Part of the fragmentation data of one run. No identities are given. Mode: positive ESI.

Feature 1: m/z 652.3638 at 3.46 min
(89.0616,19); (110.0695,8); (120.0790,4); (133.0856,100); (143.1171,9); (147.1166,5); (175.0962,9); (177.1119,50); (183.1543,5); (197.1369,4); (219.1253,5); (221.1387,13); (244.1660,17); (245.1673,7); (265.1691,8); (285.1708,4); (302.1358,4); (309.1863,6); (325.1847,7); (356.1514,6); (358.2097,5); (465.2107,9); (493.2000,6); (568.3506,8); (569.3510,5); (635.3860,18); (636.3177,6); (636.3860,5)

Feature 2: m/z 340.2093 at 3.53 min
(89.0564,6); (95.0888,6); (133.0842,5); (165.0459,7); (167.0227,5); (177.1191,6); (195.0678,5); (204.0345,5); (207.0525,6); (223.0533,6); (227.0689,5); (232.0335,21); (233.0191,10); (244.0319,7); (245.0693,5); (259.0276,6); (260.0295,100); (261.0324,25); (288.0268,68); (289.0300,11)

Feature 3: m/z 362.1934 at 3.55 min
(89.0614,56); (133.0862,63); (157.0998,69); (163.0301,48); (207.0555,100); (232.9838,51); (233.0575,53); (233.8553,51); (234.0770,61); (251.0810,80); (255.0691,65); (303.1174,48)

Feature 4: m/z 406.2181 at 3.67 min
(98.9859,84); (100.9856,80); (110.0709,87); (137.0156,98); (163.0278,100); (243.1070,82); (251.0706,80); (256.9329,82); (304.1929,89)

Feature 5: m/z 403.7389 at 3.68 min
(133.0854,51); (155.0655,38); (165.0355,58); (170.0753,48); (189.0433,52); (196.9920,46); (207.0559,100); (228.0227,38); (229.0738,48); (233.0666,83); (251.0152,51); (251.0874,91); (252.0849,45); (272.0822,40); (277.0946,46); (365.1467,80)

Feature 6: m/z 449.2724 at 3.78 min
(89.0573,8); (101.0590,5); (133.0855,11); (135.1207,4); (140.0732,6); (177.1151,11); (207.0547,4); (217.1104,4); (233.0698,10); (251.0759,9); (277.0948,14); (278.1032,5); (317.1000,4); (331.2261,4); (365.1402,4); (435.2252,4); (447.2422,16); (447.7310,5); (449.2710,100)

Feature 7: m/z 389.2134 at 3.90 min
(149.0234,5); (190.0586,3); (227.0653,5); (233.0336,4); (257.0707,3); (266.1249,3); (317.0944,4); (324.9226,3); (329.1638,4); (329.1932,37); (330.1969,4); (387.2477,4); (389.2145,100)

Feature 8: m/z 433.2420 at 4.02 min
(275.0566,7); (292.9624,5); (293.0680,13); (311.0736,7); (315.1643,6); (331.2159,10); (373.2205,32); (374.2256,12); (431.2390,5); (433.2363,100)

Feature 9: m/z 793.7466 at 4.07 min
(131.1215,7); (169.1300,15); (183.1467,25); (185.0973,9); (201.1203,9); (211.1443,31); (213.0867,100); (214.0923,10); (230.1108,18); (231.0512,10); (284.1264,30); (285.1269,13); (299.1879,9); (310.0993,8); (339.2031,45); (399.1544,8); (410.2503,8); (425.1176,9); (443.1390,10); (444.1382,7); (496.1639,7); (514.1854,27); (515.1769,16); (611.2487,7); (636.3639,7); (763.9238,10); (764.4124,10); (764.4603,8)

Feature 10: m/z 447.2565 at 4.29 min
(247.0882,3); (329.2072,3); (345.1875,4); (387.1733,3); (387.2372,27); (388.2392,4); (447.2571,100)

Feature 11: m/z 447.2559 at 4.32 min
(130.9959,3); (329.1918,18); (387.2346,35); (388.2345,7); (447.2544,100)

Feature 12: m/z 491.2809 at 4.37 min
(159.1199,3); (260.1302,3); (269.0274,3); (431.2578,21); (432.2719,6); (475.2841,5); (491.2846,100)

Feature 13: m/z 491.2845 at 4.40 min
(167.9873,4); (193.1009,4); (315.1774,4); (373.2285,4); (431.2258,6); (431.2606,22); (432.2729,9); (491.2827,100)

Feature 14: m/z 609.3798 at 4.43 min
(110.0714,5); (180.1020,100); (181.1019,7); (182.0796,5); (300.1398,4); (301.1614,7); (303.1712,31); (304.1728,13); (357.1848,6); (358.1845,13); (430.1030,7); (431.0959,5); (432.1017,8); (607.3588,5); (609.3792,71)

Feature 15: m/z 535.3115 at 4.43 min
(110.0704,6); (121.0662,5); (148.0111,8); (159.1171,5); (190.9457,4); (203.1410,5); (213.1039,6); (288.9879,5); (292.9228,5); (302.9925,8); (329.0341,5); (338.2495,8); (355.0895,6); (413.2595,7); (417.0545,4); (462.2664,12); (463.2737,5); (475.2864,15); (484.2576,7); (535.3113,100)

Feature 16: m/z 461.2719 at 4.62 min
(197.1272,5); (253.0754,5); (271.0863,5); (401.2475,34); (402.2570,6); (461.2754,100)

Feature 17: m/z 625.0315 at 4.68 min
(393.9692,5); (455.9877,4); (477.9891,7); (540.0062,18); (541.0094,4); (558.0143,6); (622.0285,100); (623.0313,33)

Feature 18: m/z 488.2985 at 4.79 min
(209.1357,3); (413.2666,15); (447.2572,3); (467.7768,3); (470.2920,11); (471.2798,7); (488.2954,100)

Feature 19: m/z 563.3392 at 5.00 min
(106.0895,4); (359.1201,6); (412.2799,5); (503.3173,24); (563.3443,100)

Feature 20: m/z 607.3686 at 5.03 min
(184.0774,6); (282.1258,4); (303.0985,3); (479.2451,4); (480.2496,5); (489.3065,4); (547.2638,4); (547.3378,13); (548.3608,4); (607.3640,100)

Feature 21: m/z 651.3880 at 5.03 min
(234.1147,29); (253.0773,4); (373.2027,6); (453.1275,4); (559.1406,4); (591.3717,7); (592.3923,4); (651.3940,100)

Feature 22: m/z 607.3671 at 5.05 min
(293.1232,5); (397.3201,4); (402.2138,4); (547.3472,10); (555.0289,4); (607.3655,100)

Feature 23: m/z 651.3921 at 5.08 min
(159.0909,5); (192.1075,7); (217.1053,6); (218.1153,5); (234.1136,67); (235.1212,15); (236.1217,18); (238.1067,16); (291.9773,5); (299.1369,8); (301.1154,5); (343.1703,7); (359.1995,9); (475.3398,6); (506.2673,5); (591.3654,6); (651.3896,100)

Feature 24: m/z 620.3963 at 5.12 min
(125.9929,4); (269.9391,5); (287.9466,6); (289.9419,8); (290.9271,4); (291.9371,5); (331.9530,15); (333.9485,4); (351.9590,10); (353.9526,4); (373.9643,6); (393.9698,26); (395.9664,6); (413.9755,17); (415.9720,14); (444.3696,10); (455.9875,19); (457.9831,5); (475.9949,25); (477.9884,43); (540.0054,100); (541.0101,10); (558.0171,37); (559.0176,4)

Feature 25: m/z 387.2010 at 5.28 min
(95.0465,5); (121.0637,32); (123.0804,21); (125.0212,8); (137.0606,8); (141.0535,25); (147.0433,8); (149.0602,45); (151.0778,33); (155.0713,4); (165.0564,6); (167.0695,57); (168.0745,11); (169.0500,22); (169.0851,12); (175.0427,5); (177.0544,16); (179.0704,8); (193.0500,30); (195.0648,100); (196.0668,9); (197.0775,5); (221.0468,14); (223.0603,42); (229.1102,11); (231.1218,5); (239.0571,6); (241.0708,14)

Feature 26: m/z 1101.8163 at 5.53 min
(120.0817,39); (129.1034,11); (136.0756,27); (147.0775,24); (155.0717,6); (169.0951,6); (201.1212,8); (216.0959,7); (219.1482,7); (230.1154,12); (231.0986,7); (247.1408,6); (248.1240,35); (249.1233,9); (270.1405,19); (283.1492,7); (379.1595,6); (381.1779,9); (398.2034,20); (400.2203,8); (416.2141,100); (417.2162,23); (440.2152,20); (544.2715,7); (585.2510,6); (594.2593,6); (702.3439,15); (703.3460,8)

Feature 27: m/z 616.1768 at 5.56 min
(498.1459,4); (555.1732,3); (557.1617,49); (558.1674,18); (559.1736,3); (614.1801,6); (616.1755,100)

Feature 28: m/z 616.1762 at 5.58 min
(498.1487,3); (543.1508,2); (555.1649,3); (557.1627,51); (558.1665,18); (559.1661,4); (614.1796,7); (616.1769,100)

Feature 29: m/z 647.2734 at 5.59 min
(129.1008,8); (148.0780,5); (188.0719,11); (190.0817,10); (191.0863,5); (205.0951,8); (219.1296,6); (229.0976,4); (241.0990,4); (249.1261,4); (255.1121,11); (282.1382,8); (283.1078,8); (286.1431,8); (299.0596,7); (299.1386,100); (300.1401,29); (315.1432,5); (324.8805,4); (327.1402,8); (331.1577,4); (413.1686,9); (435.1082,6); (441.1667,12); (442.1721,5); (443.1746,9); (444.1803,4); (647.2750,16)

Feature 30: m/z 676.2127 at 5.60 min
(120.0834,9); (147.0447,4); (159.0903,6); (184.0750,4); (207.1103,9); (233.1688,7); (557.1586,7); (558.1555,5); (614.1673,6); (616.0969,6); (616.1739,100); (617.1826,34); (618.1738,8); (619.4009,5); (656.1693,4)

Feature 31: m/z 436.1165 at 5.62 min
(258.0335,24); (260.0280,8); (282.0811,6); (286.0272,100); (287.0304,23); (288.0235,40); (289.0251,8); (318.0555,9); (320.0448,5); (330.0585,7); (332.0706,16); (334.0659,5); (362.0819,6); (390.0724,12)

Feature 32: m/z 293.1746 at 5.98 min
(91.0549,4); (117.0698,4); (131.0497,5); (131.0834,8); (143.0867,5); (145.1012,39); (146.1034,8); (155.0844,5); (173.0973,100); (174.0980,13); (201.0900,7)

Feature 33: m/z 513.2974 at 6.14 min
(86.0960,10); (104.1079,60); (121.1008,5); (146.9834,16); (184.0730,11); (185.0748,4); (311.2620,23); (447.1869,4); (457.2316,100); (458.2223,7); (476.3044,5)

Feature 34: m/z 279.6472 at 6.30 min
(101.0591,5); (104.1063,46); (112.9896,7); (118.9197,5); (125.0003,27); (131.0020,6); (136.9297,16); (154.9475,6); (162.9496,11); (167.0151,9); (180.9595,10); (184.0755,100); (190.9631,45); (192.9673,6); (198.9687,19); (208.9691,6); (209.0495,5); (215.0882,6); (216.9788,39); (222.0106,5); (228.9825,14); (244.0252,10); (246.9897,10); (258.0457,10)

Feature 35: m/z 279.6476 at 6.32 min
(86.0981,11); (104.1073,34); (112.9920,16); (118.9200,6); (125.0010,22); (131.0012,11); (135.9241,8); (136.9307,17); (149.0132,17); (154.9409,8); (162.9478,8); (166.0614,6); (167.0207,10); (172.9523,23); (180.9576,10); (181.0254,4); (184.0729,100); (190.9629,55); (192.9596,11); (198.9703,18); (208.9719,6); (210.9720,6); (216.9792,47); (228.9798,20); (240.1011,4); (244.0221,4)

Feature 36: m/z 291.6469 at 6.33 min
(86.0961,7); (91.0554,11); (104.1062,50); (112.9884,5); (118.9188,10); (119.0870,6); (124.9990,23); (131.0027,7); (136.9306,20); (149.0118,15); (150.0349,5); (154.9442,10); (162.9482,17); (167.0245,8); (172.9538,15); (174.9688,5); (180.9558,11); (184.0740,100); (185.0771,10); (190.9636,33); (192.9514,5); (198.9682,18); (216.9788,76); (228.9776,26); (234.9927,5); (240.1015,6); (258.0334,6); (274.9836,5)

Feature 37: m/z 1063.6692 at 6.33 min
(104.1073,18); (184.0735,42); (502.3290,5); (520.3395,100); (521.3428,28); (522.3449,4); (526.3293,5); (544.3397,96); (545.3428,27); (546.3461,5); (1063.6713,28)

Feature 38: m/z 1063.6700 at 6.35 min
(104.1071,22); (184.0733,46); (502.3289,5); (520.3392,100); (521.3426,26); (522.3456,4); (526.3281,5); (542.3209,5); (544.3394,94); (545.3427,27); (546.3454,5); (1063.6711,20)

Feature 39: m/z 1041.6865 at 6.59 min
(104.1072,35); (184.0744,58); (459.2491,7); (478.3286,7); (496.3402,100); (497.3438,26); (498.3474,4); (518.3195,16); (519.3264,4); (528.3444,5); (544.3376,7); (546.3551,86); (547.3582,25); (548.3632,5); (1041.6844,13)

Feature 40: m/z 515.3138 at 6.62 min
(86.0946,7); (104.1062,35); (146.9824,24); (176.9893,7); (184.0723,5); (216.9802,9); (313.2766,21); (415.2243,5); (449.1912,5); (459.2466,100); (460.2513,5); (478.3331,6)

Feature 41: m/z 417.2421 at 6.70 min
(121.0307,5); (123.0422,6); (141.0546,9); (165.0186,5); (167.0337,22); (177.1366,5); (184.0696,4); (185.0445,15); (195.0296,100); (196.0353,10); (211.0253,7); (213.0385,28); (214.0439,4); (231.0487,9)

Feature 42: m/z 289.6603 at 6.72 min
(95.0827,10); (104.1076,24); (124.9985,10); (164.9838,9); (179.0343,8); (184.0755,72); (185.0087,10); (188.9239,30); (196.9324,21); (206.9351,10); (214.9411,100); (216.9804,15); (223.9994,12); (226.9424,10); (231.9294,8); (232.9512,18); (233.9252,14); (237.9933,22); (240.0967,17); (244.9481,9); (252.9585,15); (254.0084,9); (256.0045,94); (258.0168,10); (270.9642,17); (272.9922,12); (274.0130,36); (274.9864,9)

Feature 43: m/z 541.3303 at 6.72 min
(104.1075,57); (146.9821,19); (184.0733,13); (216.9790,7); (240.0990,6); (339.2205,6); (339.2890,26); (475.2092,11); (485.2631,100); (486.2690,9); (504.3462,14); (505.3471,5)

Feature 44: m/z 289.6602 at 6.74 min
(86.0945,8); (104.1058,21); (124.9993,18); (181.0288,15); (184.0760,38); (188.9232,21); (190.9635,14); (196.9300,12); (206.9296,9); (213.9415,11); (214.9416,100); (216.9784,10); (224.0013,10); (229.9873,8); (231.9267,26); (231.9503,13); (232.9519,21); (233.9243,11); (237.9944,23); (240.1011,23); (252.9565,21); (255.0054,8); (256.0037,89); (258.0039,13); (270.9666,8); (272.9867,17); (274.0114,21); (274.9641,9)

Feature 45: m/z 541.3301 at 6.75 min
(104.1073,61); (146.9818,23); (184.0740,20); (216.9788,7); (240.1005,5); (339.2224,6); (339.2887,26); (475.2112,8); (485.2636,100); (486.2672,8); (504.3400,14); (505.3512,4)

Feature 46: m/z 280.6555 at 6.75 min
(98.9837,8); (104.1077,43); (112.9899,17); (118.9206,4); (124.9988,20); (131.0018,13); (136.9299,16); (149.0215,22); (154.9395,14); (162.9465,20); (163.0184,8); (166.0577,8); (167.0267,6); (172.9525,28); (180.9585,12); (184.0728,100); (185.0773,10); (190.9641,57); (192.9603,5); (198.9701,20); (210.9670,12); (214.9628,8); (216.9786,61); (228.9780,19); (234.9918,7); (246.9857,7); (258.0475,7)

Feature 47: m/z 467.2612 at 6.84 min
(155.0096,2); (179.0403,2); (184.0647,2); (185.0417,1); (195.0681,2); (197.0735,2); (224.9861,2); (291.1176,1); (292.3005,3); (293.3030,3); (349.2092,2); (393.1874,3); (399.2898,2); (409.1899,3); (411.1992,11); (412.1977,3); (422.2699,2); (465.2418,14); (467.2623,100)

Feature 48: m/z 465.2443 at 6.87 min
(105.0726,4); (135.1172,3); (167.0719,4); (184.0709,3); (195.0626,11); (223.0626,4); (228.0254,3); (253.1472,5); (292.2982,7); (310.3050,3); (366.2036,3); (391.1870,3); (393.1711,4); (409.1797,11); (411.1926,6); (465.2458,100)

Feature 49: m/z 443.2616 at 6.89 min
(149.0595,12); (151.0404,22); (151.0760,7); (165.0546,7); (167.0721,9); (169.0493,6); (179.0338,100); (180.0376,13); (193.0501,17); (195.0654,18); (211.0580,5); (221.0448,91); (222.0501,6); (223.0551,6); (239.0557,10)

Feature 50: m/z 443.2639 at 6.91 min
(121.0624,5); (147.0419,9); (149.0597,14); (151.0422,19); (151.0754,7); (152.0451,5); (165.0523,6); (167.0703,16); (169.0459,7); (179.0339,81); (180.0370,17); (193.0477,15); (195.0619,7); (197.0820,5); (211.0623,11); (221.0448,100); (222.0477,12); (223.0605,7); (239.0525,15); (267.1244,5)

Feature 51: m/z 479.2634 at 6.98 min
(132.9900,3); (162.0514,4); (184.0764,15); (423.1941,10); (424.2191,3); (477.2883,5); (479.2618,100)

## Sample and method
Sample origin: Homo sapiens
Acquired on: maXis
Run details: material: plasma
Project: S aureus infection biomarkers
Repository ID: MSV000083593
